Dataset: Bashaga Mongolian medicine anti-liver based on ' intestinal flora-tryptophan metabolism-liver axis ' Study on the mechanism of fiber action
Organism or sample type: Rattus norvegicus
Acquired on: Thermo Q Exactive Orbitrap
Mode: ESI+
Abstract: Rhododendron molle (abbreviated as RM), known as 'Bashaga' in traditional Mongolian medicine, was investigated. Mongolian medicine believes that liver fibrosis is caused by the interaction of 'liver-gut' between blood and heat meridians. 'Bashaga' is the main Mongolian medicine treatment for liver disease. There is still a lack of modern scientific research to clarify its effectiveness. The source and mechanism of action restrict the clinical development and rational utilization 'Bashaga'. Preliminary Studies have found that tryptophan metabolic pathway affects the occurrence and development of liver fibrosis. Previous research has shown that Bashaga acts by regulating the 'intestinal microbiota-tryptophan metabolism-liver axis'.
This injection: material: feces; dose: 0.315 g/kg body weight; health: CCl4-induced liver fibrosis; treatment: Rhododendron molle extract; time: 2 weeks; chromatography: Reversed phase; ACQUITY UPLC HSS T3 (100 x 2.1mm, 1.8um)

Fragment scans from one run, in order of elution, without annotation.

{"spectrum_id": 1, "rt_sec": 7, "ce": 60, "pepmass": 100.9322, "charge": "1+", "mz": [53.0395, 55.0187, 55.0551, 56.0504, 56.0588, 56.9656, 58.0296, 58.0660, 59.0501, 59.9311, 60.0453, 72.9380, 73.0402, 76.9336, 81.0378, 83.0497, 89.0026, 90.0011, 95.9521, 98.0076, 99.0062], "relInt": [3, 5, 100, 3, 2, 4, 3, 7, 27, 41, 5, 5, 4, 3, 3, 20, 35, 4, 3, 30, 6]}

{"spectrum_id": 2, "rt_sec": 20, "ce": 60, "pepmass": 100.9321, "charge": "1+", "mz": [55.0188, 55.0551, 56.9656, 57.9355, 58.0659, 59.0500, 59.9311, 72.9378, 73.0291, 73.0403, 73.0659, 77.0089, 83.0498, 84.9091, 89.0025, 90.0014, 95.0065, 98.0078], "relInt": [5, 100, 6, 3, 6, 28, 29, 4, 3, 4, 3, 3, 25, 2, 22, 4, 3, 27]}

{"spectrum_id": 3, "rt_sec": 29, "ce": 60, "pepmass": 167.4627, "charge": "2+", "mz": [53.9398, 55.9352, 67.9357, 72.9377, 80.9455, 84.9602, 90.9040, 90.9484, 102.9487, 107.9057, 113.9635, 116.9663, 120.4664, 120.9509, 122.9647, 126.9556, 131.9745, 142.9821, 143.9670, 144.9665, 149.0231, 149.9402], "relInt": [13, 60, 13, 61, 35, 16, 78, 12, 15, 12, 11, 100, 13, 11, 15, 27, 16, 29, 36, 11, 13, 33]}

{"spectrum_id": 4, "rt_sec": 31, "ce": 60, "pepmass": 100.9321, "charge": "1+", "mz": [55.0188, 55.0551, 56.9657, 57.9358, 58.0660, 58.9336, 59.0500, 59.9311, 72.9379, 73.0292, 73.0405, 76.9338, 83.0497, 89.0026, 90.0010, 94.9440, 98.0077, 99.0066], "relInt": [4, 100, 5, 3, 13, 3, 34, 55, 4, 3, 6, 14, 17, 42, 12, 3, 44, 7]}

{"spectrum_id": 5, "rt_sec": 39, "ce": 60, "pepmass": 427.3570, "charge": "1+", "mz": [50.0664, 51.9900, 57.9650, 57.9822, 119.0853, 129.0696, 259.0716, 262.0009, 335.7856, 408.7533], "relInt": [78, 73, 68, 85, 89, 95, 89, 90, 100, 88]}

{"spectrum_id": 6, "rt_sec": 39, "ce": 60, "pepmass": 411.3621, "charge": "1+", "mz": [55.0218, 88.3998, 109.1015, 174.8371, 177.3576, 203.3231, 206.3722, 305.4144], "relInt": [75, 87, 100, 92, 79, 83, 71, 84]}

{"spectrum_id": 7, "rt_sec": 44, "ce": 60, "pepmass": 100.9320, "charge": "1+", "mz": [55.0188, 55.0551, 56.0504, 56.9656, 58.0659, 59.0500, 59.9311, 60.0452, 72.0453, 73.0405, 76.9336, 83.0498, 83.0862, 89.0026, 90.0012, 98.0078, 99.0063], "relInt": [3, 100, 4, 6, 13, 28, 63, 4, 4, 3, 4, 27, 4, 33, 5, 33, 8]}

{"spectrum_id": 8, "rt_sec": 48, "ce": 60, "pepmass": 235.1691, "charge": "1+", "mz": [55.9352, 57.0707, 67.9031, 72.9380, 83.9702, 90.9481, 113.9636, 179.1067, 202.2006, 207.8763, 211.9091, 221.8892, 225.8837, 235.1688], "relInt": [15, 100, 8, 40, 10, 14, 11, 22, 9, 13, 11, 10, 11, 100]}

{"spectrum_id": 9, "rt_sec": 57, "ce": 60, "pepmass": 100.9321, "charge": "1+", "mz": [55.0186, 55.0551, 56.9656, 58.0660, 59.0501, 59.9311, 71.9522, 72.9379, 73.0406, 76.9337, 83.0498, 89.0023, 90.0014, 94.9445, 98.0075, 99.0064], "relInt": [4, 100, 4, 17, 25, 36, 3, 5, 3, 3, 24, 22, 3, 3, 17, 5]}

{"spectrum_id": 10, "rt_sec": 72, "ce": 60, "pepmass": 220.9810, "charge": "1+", "mz": [68.9828, 86.9933, 88.9908, 105.0035, 118.9859, 134.9987, 136.9963, 146.9803, 153.0092, 155.0069, 162.9937, 164.9913, 192.9863, 202.9703, 220.9812], "relInt": [2, 4, 5, 4, 19, 6, 99, 8, 2, 43, 2, 96, 39, 9, 100]}

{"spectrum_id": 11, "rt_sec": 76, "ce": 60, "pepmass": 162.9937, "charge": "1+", "mz": [55.9352, 56.9656, 59.9311, 59.9413, 60.9389, 72.9379, 77.9414, 84.9604, 86.9932, 100.0246, 103.9831, 105.0035, 116.9522, 118.0351, 118.9676, 119.9749, 121.9936, 134.9986, 140.0040, 145.0091, 145.0333, 162.9935], "relInt": [8, 8, 27, 11, 15, 8, 16, 8, 7, 7, 8, 13, 7, 14, 53, 14, 100, 8, 58, 41, 6, 15]}

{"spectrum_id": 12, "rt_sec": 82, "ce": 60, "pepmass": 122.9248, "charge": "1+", "mz": [58.9987, 68.9829, 79.0549, 81.0706, 86.9933, 95.0497, 100.0248, 105.0037, 106.0041, 118.0352], "relInt": [2, 14, 3, 3, 40, 8, 13, 100, 3, 6]}
